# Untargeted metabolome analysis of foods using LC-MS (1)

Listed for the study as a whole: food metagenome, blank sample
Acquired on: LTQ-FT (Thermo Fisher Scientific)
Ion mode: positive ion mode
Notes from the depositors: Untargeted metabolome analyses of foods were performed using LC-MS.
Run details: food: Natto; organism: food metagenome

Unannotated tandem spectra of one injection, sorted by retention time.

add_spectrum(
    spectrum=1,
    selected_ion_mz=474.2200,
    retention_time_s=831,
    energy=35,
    MZ=[228.1711,244.9623,246.2247,247.1790,262.1361,272.1794,290.1549,327.2117,342.1542,355.3031,357.4402,359.3285,361.2467,385.1717,398.3147,428.1729,438.2065,439.2235,455.4725,456.3983,457.5181,465.9488],
    I=[7,7,12,7,12,14,7,20,8,9,8,15,12,48,6,7,6,8,18,100,23,10]
)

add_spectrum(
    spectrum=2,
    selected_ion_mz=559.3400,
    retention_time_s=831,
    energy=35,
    MZ=[240.0984,258.1526,260.2798,272.1142,299.9361,341.2535,357.2079,358.2185,359.2332,371.2411,389.2917,428.3528,444.3999,502.5096,509.1870,513.4661,519.3648,523.2616,524.3068,541.3681,542.4006,550.0350],
    I=[84,34,28,23,21,100,10,52,71,36,34,18,14,10,25,10,10,22,21,89,18,28]
)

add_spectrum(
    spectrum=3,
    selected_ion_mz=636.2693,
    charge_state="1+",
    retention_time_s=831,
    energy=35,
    MZ=[324.8573,325.9208,342.9327,358.2465,376.1556,448.2332,449.4011,453.3519,486.7197,488.0621,491.2516,523.2986,533.2880,583.3670,584.4985,585.4061,602.2887,603.2512,618.6761,619.3890,620.3737,628.1693],
    I=[84,41,22,24,33,36,15,12,32,37,75,17,21,15,22,20,47,40,82,100,82,14]
)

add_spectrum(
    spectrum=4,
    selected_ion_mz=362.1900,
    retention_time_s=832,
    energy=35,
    MZ=[185.1554,212.0582,215.0802,228.9030,233.1830,241.9716,243.0686,245.0241,249.1998,272.1727,305.0378,326.1733,343.4052,344.2268,345.1195,352.2013],
    I=[1,2,5,1,3,2,72,6,1,2,2,2,12,100,2,2]
)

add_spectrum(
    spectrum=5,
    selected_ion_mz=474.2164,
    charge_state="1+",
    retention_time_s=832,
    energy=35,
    MZ=[228.1534,231.1182,242.2249,245.0860,246.2144,262.1517,272.2863,290.0689,314.2712,327.0770,355.2291,356.6582,361.3130,385.1621,416.9173,438.1099,439.1028,455.6568,456.3990,457.3068,464.6922,465.4566],
    I=[16,19,11,12,15,27,34,18,11,25,12,15,26,55,13,16,12,64,100,45,24,32]
)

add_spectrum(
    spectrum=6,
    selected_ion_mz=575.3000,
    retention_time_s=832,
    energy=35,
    MZ=[199.0450,217.1162,234.2891,288.0919,329.8596,331.0939,332.2546,333.1183,349.1778,415.2411,425.2230,427.8490,442.5062,443.2771,460.4808,469.4612,539.2772,556.5911,557.3594,558.2945,565.7785,566.8788],
    I=[18,9,5,50,6,32,7,8,27,7,8,5,6,66,6,9,8,28,100,25,6,9]
)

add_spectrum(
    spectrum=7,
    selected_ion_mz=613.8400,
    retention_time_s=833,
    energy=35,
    MZ=[326.1814,338.1885,413.5048,414.2587,415.3649,432.2705,433.2404,451.7338,478.2393,482.2844,522.4740,528.6396,552.3192,577.3157,578.4016,579.3193,581.3815,591.4847,595.2420,596.3781,597.5003,604.6907],
    I=[19,8,12,16,11,55,13,9,8,8,10,12,23,23,13,9,8,8,91,100,50,14]
)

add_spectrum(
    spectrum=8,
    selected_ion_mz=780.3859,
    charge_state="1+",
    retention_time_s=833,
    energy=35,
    MZ=[243.0978,322.2319,332.3851,340.1508,342.2599,350.1011,419.3029,437.3315,441.1880,536.2981,553.2770,554.3319,576.3500,647.4667,657.6624,665.7175,675.3116,718.5590,744.3649,745.2350,762.3281,763.4148],
    I=[3,2,4,2,2,2,6,100,3,8,2,12,3,5,4,2,6,2,14,3,47,7]
)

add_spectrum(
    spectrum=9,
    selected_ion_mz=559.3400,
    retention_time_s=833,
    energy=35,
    MZ=[222.0466,240.1821,258.1490,260.2548,272.2601,300.1829,340.1815,341.2467,358.2260,359.2461,371.3350,385.1990,389.3169,428.1075,446.3611,509.4014,523.4229,524.4465,540.6122,541.4328,542.3520,550.1204],
    I=[9,57,24,15,16,14,9,100,23,47,24,6,35,28,13,9,18,11,12,65,13,11]
)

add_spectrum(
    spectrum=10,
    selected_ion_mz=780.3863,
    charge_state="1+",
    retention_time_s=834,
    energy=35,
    MZ=[243.2780,332.3104,342.2036,344.2625,419.4836,437.2451,518.3488,536.2701,547.3881,553.1427,554.3759,616.3692,637.2626,647.4913,662.6496,675.3150,692.0613,693.0450,720.0637,744.3964,762.3795,763.3845],
    I=[10,3,5,3,5,100,5,5,7,4,27,6,3,7,3,5,4,3,3,5,46,5]
)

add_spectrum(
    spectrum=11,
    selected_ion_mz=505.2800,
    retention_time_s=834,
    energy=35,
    MZ=[184.1583,208.0602,209.0205,225.1473,226.0657,230.1811,243.1198,244.2050,263.2213,340.3003,357.1923,358.0481,382.0057,391.2911,400.2724,469.4038,470.3006,486.6674,487.3390,488.3087,496.3463,497.0603],
    I=[6,5,28,31,74,3,100,11,44,6,4,6,3,3,3,4,6,8,27,61,8,5]
)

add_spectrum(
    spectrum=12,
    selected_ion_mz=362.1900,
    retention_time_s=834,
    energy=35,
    MZ=[201.0636,211.9941,213.1486,215.1034,225.2680,233.2043,243.1223,245.0772,249.1551,272.1971,297.9958,301.8491,305.3296,310.9547,327.2734,338.0270,338.8232,343.3089,344.2043,345.1562,352.6888,353.4079],
    I=[2,3,2,8,2,5,80,11,1,4,2,2,6,1,1,1,1,10,100,2,7,4]
)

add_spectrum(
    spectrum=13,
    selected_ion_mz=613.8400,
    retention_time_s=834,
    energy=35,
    MZ=[299.2128,317.0746,326.1670,381.0975,413.7267,414.3647,432.3071,433.1356,437.2685,442.7265,481.2647,498.4789,499.5991,501.3822,528.6979,552.3934,577.2739,578.5661,595.3376,596.3677,597.4769,604.4027],
    I=[9,7,14,6,11,21,54,6,6,6,7,10,11,10,14,7,27,9,78,100,22,33]
)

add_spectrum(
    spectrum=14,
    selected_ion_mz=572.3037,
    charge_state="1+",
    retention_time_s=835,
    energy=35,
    MZ=[234.0731,313.0948,331.1512,340.3192,358.4170,359.2950,360.2481,370.3795,425.2999,426.2802,440.4292,442.2980,472.4696,505.7023,528.3452,536.7119,553.6866,554.3754,555.4380,562.2650,563.2330,563.9326],
    I=[3,2,100,2,4,12,2,2,1,1,1,2,2,1,2,4,10,70,12,1,3,2]
)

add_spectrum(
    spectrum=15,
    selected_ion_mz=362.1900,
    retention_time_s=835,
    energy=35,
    MZ=[129.1061,146.9321,184.8372,201.0932,212.0899,213.1493,215.1034,230.9825,232.9991,243.1288,244.8985,246.1951,272.2135,275.0022,280.7155,305.3755,306.3482,332.3055,338.2982,343.0674,344.2350,345.2726],
    I=[6,3,4,4,10,3,12,10,7,76,10,4,9,4,5,26,3,3,3,16,100,21]
)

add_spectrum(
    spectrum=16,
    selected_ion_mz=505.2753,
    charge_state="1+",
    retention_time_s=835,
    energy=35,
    MZ=[184.1388,197.9571,208.1326,209.1209,225.1440,226.0592,243.0722,244.1763,260.2159,263.0694,323.3142,340.3599,355.3289,357.1096,358.3066,391.3488,398.2530,469.3797,470.4744,486.3467,487.3033,488.3118],
    I=[5,7,9,28,35,67,100,10,3,57,4,7,4,7,7,10,4,8,9,14,44,60]
)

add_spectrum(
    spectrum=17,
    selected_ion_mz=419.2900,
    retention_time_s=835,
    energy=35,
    MZ=[175.1576,189.1311,213.1384,215.0367,217.0437,233.1894,243.1566,265.0917,269.9972,300.1738,304.1188,304.9784,314.1866,362.0232,378.8296,383.3334,387.8857,392.3604,401.2160,402.2843,409.7806,410.4494],
    I=[6,8,9,5,11,7,6,19,44,7,6,8,13,10,5,43,5,6,100,16,21,14]
)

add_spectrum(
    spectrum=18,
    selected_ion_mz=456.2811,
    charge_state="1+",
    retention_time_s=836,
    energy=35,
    MZ=[185.0037,235.0967,244.1439,270.2462,313.2822,313.9454,340.3431,341.2845,343.3251,349.6656,357.1580,370.8235,413.0128,422.7957,437.1877,438.2428,439.1104,441.2938,443.8065,445.2323,446.8021,450.1240],
    I=[4,4,100,4,4,5,4,9,13,4,6,6,5,4,12,35,9,4,7,3,5,8]
)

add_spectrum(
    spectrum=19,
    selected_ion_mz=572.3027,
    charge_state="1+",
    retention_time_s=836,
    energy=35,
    MZ=[234.1970,244.1802,310.3495,313.1592,331.2610,339.2847,358.1500,359.1760,360.2278,426.3040,438.1200,456.3710,472.4880,473.3843,527.4440,536.3709,537.3619,553.4847,554.3736,555.2342,562.7578,563.6382],
    I=[3,3,1,5,100,1,5,20,3,2,1,1,3,1,2,3,2,8,71,10,3,1]
)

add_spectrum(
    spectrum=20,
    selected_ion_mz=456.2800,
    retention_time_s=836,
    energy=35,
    MZ=[146.9898,211.1500,213.0431,227.0510,244.1738,284.3177,297.2084,307.2629,336.9599,338.6525,341.2579,342.3221,359.3478,370.8673,412.4312,420.3559,431.2507,437.3782,438.3246,439.2854,443.6893,446.9594],
    I=[3,2,1,3,100,1,2,1,4,2,5,3,2,2,3,3,2,3,17,6,2,4]
)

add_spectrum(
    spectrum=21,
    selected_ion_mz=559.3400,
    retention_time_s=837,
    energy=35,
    MZ=[171.0436,240.1917,258.2001,260.2194,272.2091,300.0560,340.3384,341.2419,358.2016,359.1921,371.3190,389.3138,428.2535,444.2772,446.4154,523.3857,524.4798,540.2769,541.3660,542.3949,549.4209,550.3409],
    I=[10,56,26,24,8,20,19,100,46,41,27,30,18,12,11,17,7,14,58,18,14,10]
)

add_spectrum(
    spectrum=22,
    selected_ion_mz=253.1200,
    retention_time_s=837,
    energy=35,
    MZ=[120.0508,135.9555,182.0567,206.1082,207.0870,230.1718,235.0544,236.1265],
    I=[98,2,24,1,5,3,100,20]
)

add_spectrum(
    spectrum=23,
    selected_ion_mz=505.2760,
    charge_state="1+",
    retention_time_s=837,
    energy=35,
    MZ=[184.1236,191.1248,208.2654,209.1808,225.2036,226.1814,243.1060,244.2318,262.2246,263.0899,331.2748,340.2168,356.8919,358.0661,391.3618,418.9557,469.2830,470.3862,486.1508,487.2741,488.4106,496.1559],
    I=[7,3,13,31,47,81,100,14,3,57,4,4,5,6,12,4,6,6,7,49,60,8]
)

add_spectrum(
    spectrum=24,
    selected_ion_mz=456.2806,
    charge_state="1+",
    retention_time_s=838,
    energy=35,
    MZ=[211.0386,225.1387,229.1169,244.1021,244.7342,279.1590,297.2260,313.3517,324.2020,337.0701,341.3129,342.2035,343.0662,356.9589,359.3802,391.2283,401.0117,422.3952,437.3571,438.2230,439.4051,446.7972],
    I=[7,4,4,100,3,5,4,4,7,6,6,6,7,4,11,4,4,6,15,28,17,18]
)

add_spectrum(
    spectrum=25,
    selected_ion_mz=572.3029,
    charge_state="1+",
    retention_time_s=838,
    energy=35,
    MZ=[234.1882,244.1360,313.3439,331.1833,358.2762,359.2117,360.2809,370.1965,373.2207,409.3542,426.2647,442.4532,457.4241,472.3353,473.4056,536.4003,537.4016,553.3345,554.3782,555.3251,562.5573,563.3962],
    I=[2,1,2,100,2,20,2,1,2,2,3,1,2,4,2,2,2,8,71,9,4,3]
)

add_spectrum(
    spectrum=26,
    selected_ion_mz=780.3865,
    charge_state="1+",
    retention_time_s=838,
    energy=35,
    MZ=[224.9970,243.2264,332.2555,340.3820,419.2036,437.4001,536.4169,547.3293,554.3655,576.2166,582.2986,633.5696,647.4415,652.4363,665.3051,675.3408,688.8202,744.5943,762.3541,763.3307,764.4882,771.2025],
    I=[5,3,5,3,7,100,5,3,14,4,2,2,6,3,2,7,2,8,49,7,3,3]
)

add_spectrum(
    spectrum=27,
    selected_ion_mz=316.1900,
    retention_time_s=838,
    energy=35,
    MZ=[125.8904,155.0984,168.9700,171.0931,180.9779,183.1061,187.0242,199.0958,203.0421,210.9803,215.1145,217.2219,227.0691,229.2155,241.1183,243.2371,245.0700,254.1240,270.2427,298.1629,305.1640,307.0656],
    I=[2,2,2,8,3,17,3,30,81,100,13,2,22,9,2,2,2,2,2,91,2,5]
)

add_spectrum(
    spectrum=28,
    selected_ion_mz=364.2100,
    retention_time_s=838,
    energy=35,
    MZ=[156.0915,199.0550,217.2391,229.0868,231.2214,251.1859,263.1303,277.2927,282.2515,300.2357,302.3401,307.8102,316.6808,318.1189,320.2575,328.2015,329.3419,332.2652,346.2852,348.3475,354.8687,355.7908],
    I=[4,9,27,4,5,3,9,61,6,10,4,4,4,24,12,8,20,4,100,8,42,4]
)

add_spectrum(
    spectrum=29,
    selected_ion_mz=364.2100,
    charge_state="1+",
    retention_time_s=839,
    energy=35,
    MZ=[165.9754,180.8230,215.0656,231.0899,232.9800,244.0942,245.2053,251.0921,262.9160,277.2149,304.1433,306.3221,315.1034,318.2283,329.3276,333.3481,346.2689,347.2194,349.8482,353.0652,355.0030,355.8318],
    I=[3,4,43,6,100,3,17,4,8,29,6,5,4,4,5,14,79,3,4,8,32,9]
)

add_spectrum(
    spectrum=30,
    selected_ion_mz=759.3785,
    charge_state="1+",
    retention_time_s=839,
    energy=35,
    MZ=[255.1324,272.3071,357.1224,403.1890,430.3842,496.1734,513.4042,514.4758,531.4146,592.6038,611.4047,627.4300,628.5048,630.8804,644.4347,646.4441,680.4850,715.4713,723.6084,724.5438,741.5255,742.4632],
    I=[1,2,2,2,1,2,20,11,100,1,1,1,3,1,2,4,2,2,2,3,15,21]
)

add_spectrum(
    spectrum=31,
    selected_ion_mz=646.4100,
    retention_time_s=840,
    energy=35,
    MZ=[369.3048,370.3264,373.2126,386.4047,418.2104,460.4586,464.4571,472.3461,481.3528,482.1637,499.2365,513.2239,514.3652,515.3543,531.4245,571.6965,610.3051,611.3568,628.3463,629.3654,630.1271,637.1136],
    I=[57,49,7,7,9,7,9,15,26,14,19,14,10,13,87,13,24,13,100,57,15,45]
)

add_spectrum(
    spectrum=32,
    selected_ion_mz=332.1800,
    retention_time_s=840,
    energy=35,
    MZ=[148.1113,155.9612,157.0379,184.9443,199.0544,200.1222,215.0516,219.2375,242.0355,243.1422,268.3246,268.9922,272.7825,286.2601,288.9919,289.7637,296.1388,311.3210,313.1658,314.1132,314.9546,322.9901],
    I=[14,7,4,27,4,7,4,11,10,100,2,2,2,13,5,2,3,5,3,25,7,2]
)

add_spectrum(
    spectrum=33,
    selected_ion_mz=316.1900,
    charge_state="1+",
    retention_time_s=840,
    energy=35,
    MZ=[117.9777,153.0203,168.9172,171.0229,175.1396,183.1420,185.1634,199.0456,203.0850,209.0944,211.0841,215.1101,216.9875,227.0685,229.1032,245.1665,258.2208,259.0949,261.2466,272.2533,298.1416,307.1695],
    I=[2,1,3,5,1,18,1,35,69,1,100,18,2,23,6,1,1,2,1,9,70,5]
)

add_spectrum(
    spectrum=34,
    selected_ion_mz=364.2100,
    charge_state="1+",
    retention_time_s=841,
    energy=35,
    MZ=[181.1237,182.0768,214.8062,217.1281,229.1828,233.2281,234.9865,245.2585,246.9295,249.9012,260.0879,265.2643,277.3233,279.1396,300.1675,310.0397,318.3582,319.1368,346.2758,347.4252,354.6740,355.4388],
    I=[6,5,7,25,6,9,8,8,5,6,4,17,58,14,4,3,13,12,100,8,54,6]
)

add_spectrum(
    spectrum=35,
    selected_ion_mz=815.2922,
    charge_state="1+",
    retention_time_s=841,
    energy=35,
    MZ=[424.2385,441.3646,494.2425,511.5521,539.3334,563.3134,571.4171,582.2854,596.4985,600.5460,602.5543,617.4786,652.9546,667.3293,668.5267,686.4553,779.4606,780.5491,796.5129,797.5464,798.5670,800.8371],
    I=[9,8,8,7,11,6,7,7,11,12,11,7,8,10,11,9,12,14,61,100,36,14]
)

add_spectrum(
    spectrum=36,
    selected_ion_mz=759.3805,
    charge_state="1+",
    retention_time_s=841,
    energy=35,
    MZ=[357.2033,403.2667,470.3398,495.5627,496.2501,513.3295,514.4080,531.4373,557.4520,596.4448,611.4733,613.1265,626.3872,627.3882,628.3838,644.1071,646.4327,670.7432,723.0714,741.3936,742.3973,743.5096],
    I=[1,2,1,1,2,18,7,100,1,1,2,1,1,2,3,3,4,1,1,10,20,2]
)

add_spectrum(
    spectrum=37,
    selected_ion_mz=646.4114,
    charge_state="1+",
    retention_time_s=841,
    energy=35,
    MZ=[352.3545,353.2318,368.4534,369.3631,370.3777,373.3112,434.2181,472.3801,499.4739,500.3800,512.6568,515.4232,527.3754,531.4419,584.2991,602.2829,610.2859,611.5023,628.3085,629.4576,637.2582,638.6010],
    I=[20,9,8,55,42,9,9,9,11,8,8,8,10,70,9,12,8,16,100,51,28,10]
)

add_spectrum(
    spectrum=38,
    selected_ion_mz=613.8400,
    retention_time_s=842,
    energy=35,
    MZ=[317.1550,326.1378,338.2764,380.4011,381.2338,414.0924,415.3467,432.2792,464.0607,482.6575,483.4760,499.2892,501.4313,514.7938,528.4516,552.5887,577.3080,578.4278,584.3115,595.3948,596.3918,597.3610],
    I=[9,18,11,11,23,16,8,53,11,12,9,15,10,8,9,11,28,21,11,58,100,28]
)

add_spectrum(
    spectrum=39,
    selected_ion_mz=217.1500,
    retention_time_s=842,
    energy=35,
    MZ=[71.9283,118.0081,171.1154,199.0619],
    I=[100,31,97,91]
)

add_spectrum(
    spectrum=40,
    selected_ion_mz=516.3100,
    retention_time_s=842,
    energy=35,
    MZ=[175.0562,228.2587,229.2077,269.2953,270.1760,271.2306,274.1524,288.3503,298.1397,368.2753,383.4033,385.3096,386.2946,400.3090,401.3455,403.4183,427.3243,480.4280,481.4109,498.3994,499.4012,506.9765],
    I=[3,3,4,2,2,15,6,30,3,9,4,23,3,3,5,100,3,3,16,26,20,4]
)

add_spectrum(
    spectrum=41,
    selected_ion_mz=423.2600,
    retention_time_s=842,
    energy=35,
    MZ=[129.0860,197.1959,225.2578,242.1396,260.2789,308.3247,310.2346,387.3519,388.3014,404.4527,405.4370,406.3771,414.0264],
    I=[21,19,4,100,4,1,8,2,16,5,14,4,4]
)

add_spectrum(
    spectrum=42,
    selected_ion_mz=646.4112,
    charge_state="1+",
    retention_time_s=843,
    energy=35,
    MZ=[352.3310,369.2972,370.3290,373.3478,418.3869,446.4694,472.4926,481.2876,497.3483,499.3654,513.4036,514.4108,515.3984,531.3603,540.1320,546.9966,554.5264,610.3449,611.3506,628.3925,629.5081,637.3116],
    I=[10,72,62,12,16,10,18,11,9,17,15,14,9,91,9,9,9,22,16,100,42,19]
)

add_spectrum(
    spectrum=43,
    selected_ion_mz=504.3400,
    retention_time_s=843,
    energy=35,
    MZ=[244.2442,250.0450,286.1028,289.2702,319.8436,321.1299,329.2231,330.3745,334.3256,339.2172,357.1378,358.3591,373.2285,375.2899,389.2940,391.3632,442.2094,447.4940,468.8575,469.4815,486.2603,487.3586],
    I=[15,5,9,9,6,7,16,7,6,6,27,6,31,9,26,7,8,6,14,13,100,36]
)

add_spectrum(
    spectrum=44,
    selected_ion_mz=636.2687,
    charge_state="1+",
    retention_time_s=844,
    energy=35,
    MZ=[270.9736,283.2320,288.9751,294.2816,306.7088,318.2313,324.9174,342.7851,347.9644,418.2872,448.3884,451.1225,453.3796,486.4228,487.0798,504.8117,583.4656,595.5820,599.4211,600.2907,617.5784,618.4141],
    I=[3,3,7,1,5,3,100,8,2,3,14,2,2,14,42,10,7,2,2,3,8,26]
)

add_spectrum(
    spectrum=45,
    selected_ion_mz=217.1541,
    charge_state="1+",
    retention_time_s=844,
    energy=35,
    MZ=[71.9056,117.9560,171.0851,188.2382,188.9592,198.9746,200.0597],
    I=[100,31,72,2,6,81,1]
)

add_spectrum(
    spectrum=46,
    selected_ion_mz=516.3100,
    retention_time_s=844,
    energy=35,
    MZ=[175.1301,229.1233,270.1015,271.2330,274.1750,288.2891,298.0964,367.3322,368.2743,382.3283,383.3884,385.2357,386.4766,400.4078,401.2947,403.3704,417.3236,480.3109,481.3921,498.2951,499.4101,506.7078],
    I=[2,3,3,12,5,27,2,3,8,5,3,21,1,3,2,100,2,2,12,25,20,2]
)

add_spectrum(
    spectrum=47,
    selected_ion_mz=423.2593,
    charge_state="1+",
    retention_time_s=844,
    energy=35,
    MZ=[129.0928,197.1963,225.2487,242.1360,260.2725,276.2980,290.8304,310.2272,360.3665,387.2565,388.3171,405.1657,406.2378,414.4514],
    I=[18,13,3,100,3,1,1,11,1,5,17,16,5,1]
)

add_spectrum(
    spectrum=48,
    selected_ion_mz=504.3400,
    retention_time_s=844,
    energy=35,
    MZ=[201.1016,244.0856,259.0803,260.3148,286.2998,302.2028,320.1895,329.2553,334.2478,338.9817,355.2407,357.2518,358.1587,373.2549,385.1544,387.3863,389.3024,397.2062,415.0468,468.2449,486.2957,487.3516],
    I=[4,7,4,7,4,5,6,9,6,9,7,42,4,16,6,9,18,4,7,10,100,29]
)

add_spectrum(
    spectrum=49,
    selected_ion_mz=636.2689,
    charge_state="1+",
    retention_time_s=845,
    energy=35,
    MZ=[244.0793,271.0889,283.2280,306.8158,318.1741,324.8470,342.8669,358.3638,418.3173,448.3810,450.9557,453.2859,486.2762,486.9871,503.9277,504.8963,583.3109,588.4335,591.9338,600.4565,617.3006,618.4011],
    I=[1,4,4,7,1,100,10,1,2,16,3,2,4,55,2,9,12,2,1,4,4,24]
)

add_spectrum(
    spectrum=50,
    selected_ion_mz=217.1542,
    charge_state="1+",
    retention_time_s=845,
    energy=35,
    MZ=[71.9749,117.9821,171.0421,188.9766,199.0493],
    I=[100,26,80,6,90]
)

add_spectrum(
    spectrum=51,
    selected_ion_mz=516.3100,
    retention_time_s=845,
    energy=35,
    MZ=[175.1535,228.2071,229.1544,270.2994,271.2657,274.2158,288.2830,368.2592,369.3072,382.1790,383.2686,385.2455,386.2842,401.1320,403.2720,427.4471,480.4526,481.3661,497.5406,498.4110,499.3292,507.4990],
    I=[4,2,3,2,11,4,31,7,2,2,2,26,3,2,100,2,2,10,4,19,17,3]
)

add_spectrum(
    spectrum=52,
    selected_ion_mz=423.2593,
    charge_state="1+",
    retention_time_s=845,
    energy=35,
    MZ=[128.9774,147.1066,185.0963,197.1416,225.2355,229.2712,242.0945,260.2364,269.1258,276.9554,294.3535,310.2229,318.2999,337.4016,347.9340,361.9841,387.3010,388.3324,396.7686,405.2903,406.2462,413.9433],
    I=[20,1,1,11,3,1,100,8,2,1,2,10,2,1,2,1,2,18,1,26,4,3]
)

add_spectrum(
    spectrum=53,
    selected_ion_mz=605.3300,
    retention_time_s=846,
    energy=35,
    MZ=[198.9819,247.1539,273.2100,318.0395,345.2481,359.2577,402.4064,411.3625,439.3970,440.3365,457.1373,458.3020,473.3049,474.2352,477.3460,489.3099,490.2448,491.2128,499.3117,569.2061,586.3424,587.3907],
    I=[5,9,4,6,3,100,3,4,7,5,5,4,3,7,3,3,4,4,3,3,20,39]
)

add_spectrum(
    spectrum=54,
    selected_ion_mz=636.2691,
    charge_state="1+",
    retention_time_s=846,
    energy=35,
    MZ=[244.2218,271.0588,283.2407,288.7264,294.2341,306.9218,318.1207,324.9457,332.1880,342.9495,418.2278,448.3499,486.8455,488.9937,504.3893,505.0580,506.3335,583.3312,600.3852,617.5783,618.3806,619.4413],
    I=[2,2,2,4,1,4,2,100,1,10,1,16,51,1,3,7,1,13,3,6,23,2]
)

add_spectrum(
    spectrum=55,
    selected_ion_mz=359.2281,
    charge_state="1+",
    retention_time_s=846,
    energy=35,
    MZ=[129.1120,130.0500,147.0549,161.0139,170.9992,199.0103,213.0427,224.9644,227.2235,242.2460,244.8842,260.2706,270.1744,299.3109,313.1832,323.1992,340.4065,341.2757,342.2728],
    I=[2,6,32,16,16,100,3,2,2,9,3,3,51,2,2,1,3,15,2]
)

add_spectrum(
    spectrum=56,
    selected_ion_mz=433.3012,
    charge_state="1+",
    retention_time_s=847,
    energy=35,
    MZ=[227.1261,243.0639,245.1735,247.0517,248.1539,249.0814,251.1563,252.0991,257.0681,286.1886,300.1218,302.0768,313.9732,333.2670,369.2725,397.2298,398.4453,410.8332,415.2130,416.1852,423.8919,424.9191],
    I=[6,7,90,10,8,5,8,12,9,15,5,8,12,8,7,11,9,5,100,5,11,5]
)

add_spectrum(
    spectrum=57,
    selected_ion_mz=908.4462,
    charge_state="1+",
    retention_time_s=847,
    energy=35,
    MZ=[304.2556,332.2305,337.1024,350.2301,355.1547,419.3892,437.2413,472.1746,536.4428,647.4683,708.3758,741.4545,765.5735,775.4530,803.5377,821.5156,846.4385,864.5604,872.5848,889.8771,890.5295,891.5009],
    I=[2,5,2,2,2,6,100,3,7,2,2,2,7,2,15,3,3,3,5,8,36,8]
)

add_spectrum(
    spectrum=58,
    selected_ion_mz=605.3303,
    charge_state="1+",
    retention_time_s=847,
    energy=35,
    MZ=[199.1295,246.9638,270.0641,318.1631,359.1513,362.3068,411.3320,439.2166,457.3653,458.3002,473.3320,474.3297,490.5193,499.3638,568.1784,569.1475,570.3752,586.3870,587.3682,588.3795,595.6335,596.7143],
    I=[4,9,5,4,100,4,8,12,8,7,4,9,4,5,5,6,4,34,30,5,5,4]
)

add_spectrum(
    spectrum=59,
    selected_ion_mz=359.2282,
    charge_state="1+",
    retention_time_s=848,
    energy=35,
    MZ=[130.0367,142.9633,146.9776,161.1105,171.1116,197.0484,199.0775,213.0688,227.1060,228.2357,242.1322,245.1707,260.2581,270.0660,299.2256,323.1944,324.3031,341.2413,342.1817,350.1838],
    I=[11,1,44,19,14,2,100,3,4,1,13,8,3,49,3,4,4,15,2,1]
)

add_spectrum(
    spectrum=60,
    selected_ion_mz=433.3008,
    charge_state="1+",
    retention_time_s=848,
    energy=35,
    MZ=[235.1405,245.0782,248.1428,251.1645,252.3167,258.1466,268.1804,286.3011,287.2638,300.0877,302.0961,316.2250,320.1885,341.3742,361.2948,365.6871,369.1898,387.2745,397.2658,415.2658,416.2460,423.9885],
    I=[5,100,4,15,28,9,14,8,4,5,25,8,7,4,7,7,6,5,12,89,22,13]
)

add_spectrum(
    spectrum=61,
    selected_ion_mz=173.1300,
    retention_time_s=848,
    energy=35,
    MZ=[85.8738,86.8750,104.9337,125.0760,127.0625,130.0403,137.9084,144.9967,155.0527],
    I=[6,19,9,6,8,100,10,2,44]
)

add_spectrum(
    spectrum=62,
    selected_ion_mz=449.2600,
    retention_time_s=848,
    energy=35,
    MZ=[147.0466,213.0661,217.1261,232.9506,240.2604,249.0762,258.1360,276.2393,284.1421,285.1037,288.2322,316.1789,317.2643,318.2061,330.1691,332.2390,369.3183,413.1234,414.3882,431.3099,432.3235,440.2744],
    I=[5,9,100,6,16,10,44,40,6,5,8,19,19,9,17,5,6,9,12,77,11,7]
)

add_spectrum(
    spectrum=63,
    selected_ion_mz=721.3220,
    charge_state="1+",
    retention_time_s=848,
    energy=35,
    MZ=[217.1249,374.7380,459.3451,475.6538,477.4167,478.3570,551.5512,571.5279,574.3378,591.4350,605.8262,615.2510,631.5538,637.3857,666.4915,667.4771,684.5887,685.4120,686.5253,702.3346,703.3948,704.5182],
    I=[18,7,7,8,16,8,11,8,7,11,8,8,9,24,11,34,8,17,12,56,100,50]
)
